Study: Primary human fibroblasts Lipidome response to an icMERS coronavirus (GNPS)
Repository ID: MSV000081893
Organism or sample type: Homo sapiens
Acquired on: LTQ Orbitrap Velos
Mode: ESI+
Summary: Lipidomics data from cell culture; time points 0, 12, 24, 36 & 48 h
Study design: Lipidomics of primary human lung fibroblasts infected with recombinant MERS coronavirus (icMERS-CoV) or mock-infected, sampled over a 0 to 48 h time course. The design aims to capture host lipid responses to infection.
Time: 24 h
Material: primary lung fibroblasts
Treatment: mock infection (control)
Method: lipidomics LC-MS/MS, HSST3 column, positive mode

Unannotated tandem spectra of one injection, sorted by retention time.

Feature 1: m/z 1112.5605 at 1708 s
       m/z          I
---------------------
   309.325        999
   353.856        180
   625.450        239
   705.445        122
   801.733        141
  1019.019        125
  1048.976        138
  1063.835        122
  1094.736        165
  1096.080        789

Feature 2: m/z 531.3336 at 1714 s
       m/z          I
---------------------
   309.161        149
   377.302         68
   401.186         38
   419.195         52
   419.298         37
   441.253         88
   443.232         60
   446.359        116
   457.247         40
   475.260        999

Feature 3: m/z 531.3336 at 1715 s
       m/z          I
---------------------
   419.399         41
   441.342         49
   446.403        118
   457.313         35
   471.322         44
   473.443         65
   475.255        999
   512.321         42
   513.404        215
   514.376         41

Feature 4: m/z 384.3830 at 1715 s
       m/z          I
---------------------
   109.101          6
   354.372         11
   355.375         64
   356.379        191
   366.372         23
   384.380        999

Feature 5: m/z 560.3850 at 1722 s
       m/z          I
---------------------
   421.419        128
   448.530        148
   473.367        379
   500.382        164
   502.471        138
   525.270        300
   541.627        534
   542.514        882
   543.458        999
   551.600        351

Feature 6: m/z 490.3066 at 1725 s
       m/z          I
---------------------
   351.413         93
   378.404        105
   416.423         72
   427.425        100
   430.374         87
   432.442         71
   434.306        111
   455.437        167
   472.455        999
   473.403        446

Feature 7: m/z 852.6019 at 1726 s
       m/z          I
---------------------
   199.108        585
   227.194        999
   459.383         37
   487.406         46
   503.404         21
   531.422         21
   765.578         31
   834.741         47
   835.654        287

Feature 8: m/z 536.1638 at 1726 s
       m/z          I
---------------------
   149.044        660
   167.055        173
   221.084        114
   225.042        101
   281.050        666
   299.061        999
   326.965         91
   344.975        349
   359.027        140
   415.035        145

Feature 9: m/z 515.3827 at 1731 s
       m/z          I
---------------------
   398.371        113
   403.434        113
   455.443        173
   457.418        171
   458.737        153
   459.368        441
   473.416        237
   497.438        999
   498.458        506
   506.768        121

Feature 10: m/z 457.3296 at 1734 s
       m/z          I
---------------------
   195.117        147
   330.361         29
   331.242        999
   401.304         49
   439.399         83
   440.403         28

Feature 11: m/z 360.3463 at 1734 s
       m/z          I
---------------------
    97.064         43
    97.101         31
   111.117         41
   115.075         67
   149.059         40
   191.106        999
   192.109        457
   304.078         83
   305.356         32
   342.277        397

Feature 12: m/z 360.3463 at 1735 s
       m/z          I
---------------------
    97.054        111
    99.108         61
   115.043        730
   191.116        147
   263.021        113
   305.098        999
   307.135        107
   319.222         83
   342.262        220
   343.247        177

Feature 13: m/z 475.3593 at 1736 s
       m/z          I
---------------------
   195.137         33
   196.142         23
   361.155         31
   362.158        160
   363.161        245
   363.246         21
   417.369         25
   418.220        268
   419.224        999
   475.362        125

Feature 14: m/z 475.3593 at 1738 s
       m/z          I
---------------------
   417.387         80
   418.338        520
   419.296        935
   420.103         48
   456.763         23
   457.656        128
   458.441        999

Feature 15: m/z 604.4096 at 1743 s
       m/z          I
---------------------
   132.080        210
   227.184        999
   228.186        377
   309.370         75
   385.064         59
   492.523         59
   546.503         50
   586.522        152
   587.493        246
   596.041         65

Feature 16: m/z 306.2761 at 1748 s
       m/z          I
---------------------
   137.125        107
   166.175        418
   179.194        231
   222.247        119
   243.169        129
   252.093        149
   260.279        113
   264.127        157
   288.339        999
   289.178        407

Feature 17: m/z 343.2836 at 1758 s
       m/z          I
---------------------
   101.061         67
   119.031        282
   231.146        675
   243.237         67
   259.255         58
   269.302         51
   283.312        103
   287.357         89
   325.358        999
   326.287         78

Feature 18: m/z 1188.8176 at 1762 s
       m/z          I
---------------------
   255.235        338
   331.207         92
   551.586         82
   601.402         94
   663.535         75
   945.921        131
   989.927         99
  1132.854         79
  1170.730        206
  1171.980        999

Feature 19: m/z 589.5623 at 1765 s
       m/z          I
---------------------
   306.305        715
   311.279        379
   458.553        170
   477.537        124
   489.523         92
   502.453        404
   529.458        171
   531.527        186
   571.531        999
   572.493        222

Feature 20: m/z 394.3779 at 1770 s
       m/z          I
---------------------
   109.130         75
   151.051        104
   306.282         54
   334.241         54
   335.372         75
   338.376         82
   352.397         72
   358.428        125
   376.357        999
   377.377        650

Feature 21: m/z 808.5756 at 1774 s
       m/z          I
---------------------
   111.044         22
   184.073        105
   199.169        999
   227.200        973

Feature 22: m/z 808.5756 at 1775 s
       m/z          I
---------------------
   184.063         48
   199.099        741
   227.183        999
   459.306         52
   487.375         49
   623.674         23
   749.634         73
   790.851         60
   791.623        429

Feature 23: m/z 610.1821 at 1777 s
       m/z          I
---------------------
   149.045        145
   221.084        214
   239.094        123
   281.050        111
   285.009        289
   299.061        167
   311.294        999
   355.069        731
   400.984        101
   415.035         67

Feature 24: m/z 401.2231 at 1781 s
       m/z          I
---------------------
   275.267         31
   311.285        108
   312.356         27
   341.281         26
   343.338         24
   345.166        999
   346.168         48
   382.406         80
   383.349        222
   384.283         56

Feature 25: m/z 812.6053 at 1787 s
       m/z          I
---------------------
   120.966         52
   171.138         65
   184.073         74
   199.169        981
   207.998        332
   227.200        999
   255.231         63
   605.548         87
   627.532         42

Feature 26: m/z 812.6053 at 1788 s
       m/z          I
---------------------
   199.173        673
   207.998        233
   227.184        999
   227.844         93
   255.228         93
   605.731        240
   627.648        461
   714.751        130
   725.654        248
   795.649         99

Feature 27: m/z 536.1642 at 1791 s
       m/z          I
---------------------
   149.044        511
   167.055        128
   221.084        117
   223.063        111
   281.050        613
   299.061        999
   341.017         84
   344.975        210
   359.027        161
   415.035        454

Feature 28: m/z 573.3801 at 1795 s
       m/z          I
---------------------
   202.048        541
   203.099        356
   461.462        392
   513.386        415
   515.403        348
   517.356        185
   554.691        207
   555.489        999
   556.400        459
   564.112        230

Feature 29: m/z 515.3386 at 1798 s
       m/z          I
---------------------
   347.138         33
   385.191         32
   401.217         20
   403.202        175
   441.254        337
   459.265        999
   497.316         38

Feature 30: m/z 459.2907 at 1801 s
       m/z          I
---------------------
   346.164         75
   347.143        104
   347.161        100
   385.189         24
   401.222         25
   402.226        292
   403.231        999
   441.255         81
